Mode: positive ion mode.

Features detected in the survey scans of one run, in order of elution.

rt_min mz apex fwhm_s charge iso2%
3.87 680.395 1.3e4 3 - -
3.87 514.329 1.3e4 1 - -
3.87 505.559 1.3e4 2 - -
3.87 515.567 8.4e3 2 - -
3.87 501.059 8.2e3 1 - -
3.87 521.295 7.5e3 2 - -
3.87 522.794 6.6e3 2 - -
3.87 516.316 2.7e4 2 - -
3.87 525.547 1.5e4 2 - -
3.87 706.081 7.5e3 2 3 -
3.87 526.796 6.8e3 2 - -
3.87 707.733 6.8e3 1 - -
3.88 531.318 9.0e4 2 - -
3.88 524.831 7.4e4 2 - -
3.88 524.583 7.2e4 2 2 -
3.88 526.072 6.0e4 3 - -
3.88 525.821 5.5e4 2 2 -
3.88 529.591 4.5e4 2 - -
3.88 702.413 4.2e4 2 1 -
3.88 530.826 4.0e4 2 - -
3.88 693.431 3.2e4 2 3 -
3.88 532.552 2.5e4 3 2 -
3.88 545.572 2.4e4 1 - -
3.88 547.062 2.4e4 1 - -
3.88 531.051 2.3e4 2 - -
3.88 532.803 2.3e4 2 - -
3.88 703.080 2.2e4 2 - -
3.88 525.334 1.7e4 2 - -
3.88 532.068 1.6e4 1 - -
3.88 547.311 1.5e4 1 - -
3.88 516.566 1.4e4 2 - -
3.88 535.304 1.3e4 2 - -
3.88 704.056 1.2e4 2 3 -
3.88 526.573 9.9e3 1 - -
3.88 695.756 8.5e3 2 - -
3.88 531.571 9.5e4 2 - -
3.88 682.077 1.0e4 2 3 -
3.88 511.814 8.6e3 1 - -
3.88 512.064 8.5e3 2 - -
3.89 535.841 8.1e4 2 - -
